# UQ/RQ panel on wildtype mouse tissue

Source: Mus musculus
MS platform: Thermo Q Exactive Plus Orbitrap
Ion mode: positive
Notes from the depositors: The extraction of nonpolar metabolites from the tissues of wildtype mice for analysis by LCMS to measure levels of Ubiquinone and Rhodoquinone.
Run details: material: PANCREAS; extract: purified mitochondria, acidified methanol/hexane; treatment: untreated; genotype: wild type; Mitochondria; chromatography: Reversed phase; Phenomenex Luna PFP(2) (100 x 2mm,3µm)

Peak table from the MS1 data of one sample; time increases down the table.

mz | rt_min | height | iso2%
878.550 | 1.60 | 2.8e4 | -
881.517 | 1.60 | 2.6e4 | -
850.565 | 1.60 | 2.7e4 | -
817.657 | 1.60 | 2.5e4 | -
820.578 | 1.61 | 2.1e4 | -
928.583 | 1.62 | 4.1e4 | -
752.558 | 1.62 | 3.3e4 | -
875.730 | 1.62 | 2.4e4 | -
826.568 | 1.62 | 2.9e4 | -
872.558 | 1.62 | 2.3e4 | -
609.337 | 1.62 | 6.8e4 | -
881.515 | 1.62 | 2.9e4 | -
817.678 | 1.63 | 3.1e4 | -
820.590 | 1.63 | 2.6e4 | -
836.285 | 1.64 | 2.5e4 | -
632.415 | 1.64 | 2.4e4 | -
773.604 | 1.64 | 2.2e4 | -
933.535 | 1.64 | 2.1e4 | -
817.658 | 1.64 | 2.2e4 | -
733.561 | 1.66 | 2.3e4 | -
817.659 | 1.67 | 2.6e4 | -
944.485 | 1.67 | 2.3e4 | -
708.501 | 1.67 | 2.8e4 | -
836.417 | 1.68 | 2.9e4 | -
912.584 | 1.68 | 2.9e4 | -
865.566 | 1.68 | 2.2e4 | -
886.550 | 1.69 | 2.9e4 | -
749.612 | 1.69 | 2.7e4 | -
816.686 | 1.69 | 6.0e4 | -
752.562 | 1.69 | 2.9e4 | -
797.592 | 1.69 | 2.1e4 | -
686.543 | 1.70 | 2.2e4 | -
881.518 | 1.71 | 2.7e4 | -
878.555 | 1.71 | 3.6e4 | -
826.574 | 1.71 | 2.5e4 | -
691.531 | 1.71 | 2.3e4 | -
852.551 | 1.71 | 2.5e4 | -
846.556 | 1.71 | 2.3e4 | -
834.516 | 1.72 | 2.8e4 | -
835.606 | 1.72 | 2.4e4 | -
878.542 | 1.73 | 3.2e4 | -
864.538 | 1.74 | 3.7e4 | -
844.613 | 1.74 | 2.7e4 | -
861.514 | 1.74 | 3.2e4 | -
854.590 | 1.74 | 2.2e4 | -
928.610 | 1.75 | 3.6e4 | -
826.572 | 1.75 | 2.3e4 | -
881.516 | 1.75 | 2.9e4 | -
817.656 | 1.75 | 3.3e4 | -
943.486 | 1.75 | 3.3e4 | -
944.479 | 1.76 | 3.4e4 | -
875.489 | 1.76 | 6.0e4 | -
828.505 | 1.76 | 3.5e4 | -
894.456 | 1.76 | 3.0e4 | -
850.570 | 1.76 | 2.9e4 | -
884.535 | 1.76 | 2.5e4 | -
893.452 | 1.77 | 3.7e4 | -
927.526 | 1.77 | 2.8e4 | -
750.540 | 1.77 | 2.2e4 | -
820.579 | 1.77 | 2.1e4 | -
815.683 | 1.77 | 5.9e4 | -
773.618 | 1.78 | 2.5e4 | -
642.516 | 1.78 | 2.4e4 | -
877.562 | 1.78 | 3.4e4 | -
788.922 | 1.78 | 2.5e4 | -
892.481 | 1.78 | 2.7e4 | -
881.491 | 1.78 | 3.4e4 | -
835.605 | 1.78 | 3.0e4 | -
752.562 | 1.78 | 2.8e4 | -
797.591 | 1.79 | 2.8e4 | -
815.702 | 1.79 | 6.7e4 | -
872.567 | 1.79 | 4.7e4 | -
846.545 | 1.79 | 3.5e4 | -
926.522 | 1.79 | 4.9e4 | -
834.245 | 1.79 | 2.7e4 | -
832.590 | 1.79 | 3.4e4 | -
830.568 | 1.79 | 3.4e4 | -
805.557 | 1.79 | 2.9e4 | -
777.554 | 1.79 | 2.4e4 | -
803.638 | 1.79 | 2.1e4 | -
749.627 | 1.80 | 3.2e4 | -
835.630 | 1.80 | 3.6e4 | -
850.565 | 1.80 | 3.1e4 | -
928.611 | 1.81 | 3.6e4 | -
826.580 | 1.81 | 3.3e4 | -
815.684 | 1.81 | 6.0e4 | -
842.568 | 1.81 | 5.8e4 | -
820.578 | 1.81 | 2.2e4 | -
828.508 | 1.82 | 2.8e4 | -
776.553 | 1.83 | 5.1e4 | -
926.520 | 1.83 | 4.0e4 | -
815.557 | 1.83 | 2.4e4 | -
928.583 | 1.83 | 4.2e4 | -
822.550 | 1.84 | 2.3e4 | -
892.484 | 1.84 | 2.2e4 | -
750.531 | 1.84 | 2.4e4 | -
820.579 | 1.85 | 2.1e4 | -
620.437 | 1.85 | 3.2e4 | -
742.559 | 1.85 | 2.2e4 | -
773.608 | 1.85 | 2.1e4 | -
805.549 | 1.85 | 2.1e4 | -
928.611 | 1.86 | 3.7e4 | -
878.540 | 1.86 | 3.3e4 | -
742.562 | 1.87 | 2.4e4 | -
743.563 | 1.87 | 4.6e4 | -
865.567 | 1.87 | 2.2e4 | -
834.530 | 1.88 | 2.9e4 | -
842.566 | 1.89 | 6.2e4 | -
861.514 | 1.89 | 3.0e4 | -
844.621 | 1.90 | 3.2e4 | -
835.607 | 1.90 | 2.5e4 | -
928.587 | 1.90 | 3.6e4 | -
815.554 | 1.90 | 2.8e4 | -
749.608 | 1.91 | 2.4e4 | -
884.528 | 1.91 | 2.3e4 | -
820.587 | 1.91 | 2.6e4 | -
944.474 | 1.91 | 2.2e4 | -
886.551 | 1.92 | 2.9e4 | -
773.608 | 1.92 | 2.2e4 | -
850.570 | 1.94 | 2.9e4 | -
892.455 | 1.94 | 2.4e4 | -
822.534 | 1.95 | 2.1e4 | -
788.921 | 1.95 | 3.0e4 | -
878.572 | 1.95 | 4.3e4 | -
827.578 | 1.95 | 2.5e4 | -
912.557 | 1.95 | 2.2e4 | -
893.472 | 1.95 | 2.2e4 | -
879.592 | 1.95 | 2.5e4 | -
926.518 | 1.96 | 4.2e4 | -
864.531 | 1.96 | 2.5e4 | -
828.531 | 1.96 | 2.7e4 | -
800.563 | 1.96 | 2.5e4 | -
892.482 | 1.96 | 2.3e4 | -
815.683 | 1.97 | 7.9e4 | -
798.546 | 1.97 | 2.8e4 | -
942.489 | 1.97 | 2.7e4 | -
836.284 | 1.97 | 2.3e4 | -
884.524 | 1.97 | 2.1e4 | -
832.587 | 1.97 | 6.4e4 | -
872.567 | 1.97 | 4.5e4 | -
742.568 | 1.97 | 4.2e4 | -
803.642 | 1.97 | 2.9e4 | -
856.597 | 1.97 | 2.8e4 | -
861.518 | 1.97 | 2.4e4 | -
882.493 | 1.97 | 2.2e4 | -
635.474 | 1.97 | 2.1e4 | -
929.576 | 1.97 | 2.1e4 | -
827.573 | 1.97 | 3.1e4 | -
846.542 | 1.97 | 2.9e4 | -
854.587 | 1.97 | 2.6e4 | -
772.616 | 1.97 | 5.4e4 | -
866.657 | 1.97 | 2.3e4 | -
795.577 | 1.97 | 2.2e4 | -
789.922 | 1.97 | 2.2e4 | -
656.565 | 1.97 | 2.2e4 | -
836.417 | 1.98 | 3.3e4 | -
923.729 | 1.98 | 3.3e4 | -
852.557 | 1.98 | 2.8e4 | -
903.565 | 1.98 | 2.4e4 | -
886.755 | 1.98 | 2.1e4 | -
878.585 | 1.98 | 5.0e4 | -
860.618 | 1.98 | 3.5e4 | -
771.578 | 1.98 | 2.2e4 | -
817.670 | 1.98 | 6.5e4 | -
797.593 | 1.98 | 3.9e4 | -
833.585 | 1.98 | 2.9e4 | -
802.648 | 1.98 | 5.6e4 | -
928.584 | 1.98 | 3.9e4 | -
912.583 | 1.98 | 3.0e4 | -
803.638 | 1.98 | 2.8e4 | -
854.576 | 1.98 | 2.3e4 | -
835.622 | 1.99 | 5.2e4 | -
850.560 | 1.99 | 3.5e4 | -
864.635 | 1.99 | 2.4e4 | -
718.554 | 1.99 | 4.8e4 | -
800.538 | 1.99 | 2.7e4 | -
822.538 | 1.99 | 2.2e4 | -
828.532 | 1.99 | 2.8e4 | -
882.510 | 1.99 | 2.4e4 | -
931.517 | 2.00 | 3.6e4 | -
860.530 | 2.00 | 6.2e4 | -
718.547 | 2.00 | 5.2e4 | -
777.553 | 2.01 | 2.9e4 | -
884.544 | 2.01 | 2.2e4 | -
864.542 | 2.01 | 2.3e4 | -
708.498 | 2.02 | 2.7e4 | -
820.583 | 2.02 | 2.2e4 | -
884.533 | 2.02 | 2.7e4 | -
903.591 | 2.02 | 2.8e4 | -
929.596 | 2.03 | 2.4e4 | -
814.547 | 2.04 | 6.0e4 | -
893.453 | 2.05 | 2.3e4 | -
903.566 | 2.05 | 2.4e4 | -
835.603 | 2.05 | 3.1e4 | -
846.544 | 2.05 | 2.5e4 | -
861.521 | 2.06 | 2.2e4 | -
928.584 | 2.06 | 3.8e4 | -
856.582 | 2.06 | 2.2e4 | -
815.699 | 2.07 | 6.8e4 | -
839.642 | 2.07 | 7.5e4 | -
834.595 | 2.07 | 6.9e4 | -
828.537 | 2.07 | 2.5e4 | -
800.559 | 2.07 | 2.1e4 | -
817.674 | 2.08 | 4.4e4 | -
752.558 | 2.08 | 3.5e4 | -
820.594 | 2.08 | 2.3e4 | -
860.508 | 2.08 | 6.9e4 | -
749.609 | 2.09 | 3.2e4 | -
854.572 | 2.09 | 2.3e4 | -
878.576 | 2.09 | 3.8e4 | -
864.539 | 2.09 | 2.8e4 | -
814.546 | 2.09 | 6.3e4 | -
815.699 | 2.11 | 6.8e4 | -
776.552 | 2.11 | 5.4e4 | -
800.556 | 2.12 | 2.4e4 | -
892.482 | 2.12 | 2.2e4 | -
854.593 | 2.13 | 2.4e4 | -
860.526 | 2.13 | 6.2e4 | -
903.592 | 2.13 | 2.9e4 | -
803.645 | 2.13 | 2.4e4 | -
776.568 | 2.13 | 4.3e4 | -
846.553 | 2.14 | 2.6e4 | -
861.626 | 2.14 | 2.1e4 | -
820.584 | 2.14 | 2.8e4 | -
750.542 | 2.14 | 2.1e4 | -
691.499 | 2.14 | 4.0e4 | -
882.509 | 2.14 | 2.1e4 | -
692.503 | 2.15 | 3.8e4 | -
942.484 | 2.16 | 3.1e4 | -
718.559 | 2.16 | 6.1e4 | -
691.504 | 2.16 | 5.6e4 | -
886.548 | 2.16 | 2.4e4 | -
836.416 | 2.17 | 2.8e4 | -
762.225 | 2.17 | 2.2e4 | -
927.521 | 2.17 | 2.1e4 | -
946.579 | 2.17 | 3.5e4 | -
740.544 | 2.17 | 2.7e4 | -
754.547 | 2.17 | 2.9e4 | -
932.519 | 2.17 | 2.3e4 | -
862.546 | 2.17 | 5.0e4 | -
877.562 | 2.17 | 4.8e4 | -
928.766 | 2.18 | 2.9e4 | -
844.607 | 2.18 | 2.8e4 | -
898.726 | 2.18 | 2.8e4 | -
737.583 | 2.18 | 3.9e4 | -
912.555 | 2.18 | 2.8e4 | -
797.597 | 2.18 | 7.3e4 | -
866.683 | 2.18 | 4.2e4 | -
897.494 | 2.18 | 2.3e4 | -
884.539 | 2.18 | 2.1e4 | -
842.543 | 2.19 | 4.6e4 | -
873.572 | 2.19 | 4.4e4 | -
803.653 | 2.19 | 3.4e4 | -
733.560 | 2.19 | 3.2e4 | -
751.533 | 2.19 | 2.6e4 | -
675.480 | 2.19 | 2.1e4 | -
863.538 | 2.19 | 4.2e4 | -
683.388 | 2.19 | 2.5e4 | -
892.481 | 2.19 | 2.4e4 | -
918.548 | 2.19 | 2.3e4 | -
875.734 | 2.19 | 5.8e4 | -
924.734 | 2.19 | 5.7e4 | -
879.589 | 2.19 | 5.2e4 | -
822.527 | 2.19 | 4.8e4 | -
752.557 | 2.19 | 4.8e4 | -
846.535 | 2.19 | 4.5e4 | -
759.207 | 2.19 | 3.5e4 | -
900.560 | 2.19 | 3.4e4 | -
932.504 | 2.19 | 3.2e4 | -
865.651 | 2.19 | 2.5e4 | -
732.552 | 2.19 | 7.4e4 | -
749.623 | 2.19 | 6.6e4 | -
931.516 | 2.19 | 4.6e4 | -
868.538 | 2.19 | 3.9e4 | -
854.580 | 2.20 | 4.0e4 | -
810.913 | 2.20 | 3.7e4 | -
772.513 | 2.20 | 3.1e4 | -
789.922 | 2.20 | 3.0e4 | -
847.552 | 2.20 | 2.7e4 | -
621.459 | 2.20 | 2.6e4 | -
601.514 | 2.20 | 2.4e4 | -
725.520 | 2.20 | 2.2e4 | -
852.568 | 2.20 | 6.3e4 | -
857.589 | 2.20 | 5.3e4 | -
864.641 | 2.20 | 4.8e4 | -
795.592 | 2.20 | 4.2e4 | -
623.465 | 2.20 | 4.1e4 | -
646.485 | 2.20 | 2.9e4 | -
773.620 | 2.20 | 2.9e4 | -
946.561 | 2.20 | 2.7e4 | -
976.771 | 2.20 | 2.2e4 | -
699.361 | 2.20 | 2.2e4 | -
626.479 | 2.20 | 7.3e4 | -
848.540 | 2.20 | 5.6e4 | -
740.548 | 2.20 | 4.2e4 | -
863.553 | 2.20 | 4.2e4 | -
893.472 | 2.20 | 2.6e4 | -
823.544 | 2.20 | 2.5e4 | -
862.613 | 2.20 | 5.7e4 | -
824.635 | 2.20 | 4.8e4 | -
829.559 | 2.20 | 4.4e4 | -
897.708 | 2.20 | 3.5e4 | -
914.758 | 2.20 | 3.0e4 | -
869.557 | 2.20 | 2.8e4 | -
893.461 | 2.20 | 2.5e4 | -
722.596 | 2.20 | 2.4e4 | -
665.449 | 2.20 | 2.1e4 | -
767.570 | 2.21 | 7.7e4 | -
794.590 | 2.21 | 7.0e4 | -
771.594 | 2.21 | 5.4e4 | -
731.594 | 2.21 | 4.9e4 | -
615.405 | 2.21 | 3.4e4 | -
950.749 | 2.21 | 2.7e4 | -
933.537 | 2.21 | 2.5e4 | -
929.580 | 2.21 | 2.5e4 | -
801.552 | 2.21 | 7.1e4 | -
772.612 | 2.21 | 5.9e4 | -
799.532 | 2.21 | 5.0e4 | -
896.707 | 2.21 | 6.1e4 | -
758.218 | 2.21 | 5.4e4 | -
850.554 | 2.21 | 5.1e4 | -
880.511 | 2.21 | 4.5e4 | -
868.538 | 2.21 | 4.0e4 | -
788.858 | 2.21 | 3.2e4 | -
942.478 | 2.21 | 3.1e4 | -
777.567 | 2.21 | 3.0e4 | -
853.569 | 2.21 | 2.9e4 | -
867.664 | 2.21 | 2.7e4 | -
821.533 | 2.21 | 2.5e4 | -
903.752 | 2.21 | 2.1e4 | -
604.458 | 2.21 | 6.7e4 | -
614.398 | 2.21 | 5.0e4 | -
802.537 | 2.21 | 4.5e4 | -
754.539 | 2.21 | 4.3e4 | -
820.585 | 2.21 | 3.6e4 | -
952.776 | 2.21 | 3.5e4 | -
872.563 | 2.21 | 7.4e4 | -
949.746 | 2.21 | 4.8e4 | -
824.619 | 2.21 | 4.7e4 | -
862.549 | 2.21 | 4.7e4 | -
884.750 | 2.21 | 2.9e4 | -
631.558 | 2.21 | 2.6e4 | -
825.609 | 2.21 | 2.5e4 | -
750.541 | 2.21 | 2.5e4 | -
884.545 | 2.21 | 2.4e4 | -
849.542 | 2.21 | 2.4e4 | -
788.921 | 2.22 | 4.8e4 | -
870.555 | 2.22 | 2.3e4 | -
797.596 | 2.22 | 7.7e4 | -
777.554 | 2.22 | 3.2e4 | -
725.514 | 2.22 | 2.2e4 | -
802.642 | 2.22 | 4.9e4 | -
952.773 | 2.22 | 3.2e4 | -
894.697 | 2.22 | 2.7e4 | -
719.553 | 2.22 | 2.6e4 | -
771.603 | 2.22 | 4.2e4 | -
844.607 | 2.22 | 3.3e4 | -
773.630 | 2.23 | 2.9e4 | -
683.385 | 2.23 | 2.3e4 | -
918.556 | 2.23 | 2.2e4 | -
776.569 | 2.23 | 5.1e4 | -
654.551 | 2.23 | 2.5e4 | -
813.676 | 2.23 | 4.9e4 | -
803.650 | 2.23 | 3.3e4 | -
623.476 | 2.23 | 2.1e4 | -
916.520 | 2.23 | 2.1e4 | -
891.468 | 2.24 | 2.5e4 | -
802.648 | 2.24 | 5.1e4 | -
946.578 | 2.24 | 3.5e4 | -
846.548 | 2.24 | 2.6e4 | -
860.517 | 2.25 | 4.5e4 | -
820.595 | 2.25 | 3.2e4 | -
854.588 | 2.25 | 2.7e4 | -
862.523 | 2.25 | 5.1e4 | -
907.619 | 2.25 | 5.8e4 | -
903.565 | 2.25 | 2.7e4 | -
929.602 | 2.25 | 2.2e4 | -
928.584 | 2.26 | 4.2e4 | -
932.513 | 2.26 | 2.1e4 | -
860.531 | 2.27 | 6.0e4 | -
878.570 | 2.27 | 4.5e4 | -
875.737 | 2.28 | 2.8e4 | -
656.565 | 2.28 | 2.1e4 | -
861.517 | 2.28 | 2.6e4 | -
864.534 | 2.28 | 2.4e4 | -
882.507 | 2.28 | 2.3e4 | -
820.592 | 2.29 | 2.4e4 | -
834.242 | 2.29 | 2.8e4 | -
708.501 | 2.30 | 2.7e4 | -
815.682 | 2.31 | 5.9e4 | -
928.586 | 2.31 | 3.4e4 | -
835.605 | 2.31 | 2.5e4 | -
903.592 | 2.31 | 3.2e4 | -
836.217 | 2.31 | 2.4e4 | -
932.498 | 2.31 | 2.3e4 | -
886.553 | 2.32 | 3.6e4 | -
828.531 | 2.32 | 2.3e4 | -
773.622 | 2.32 | 2.2e4 | -
817.654 | 2.32 | 3.6e4 | -
773.610 | 2.32 | 2.3e4 | -
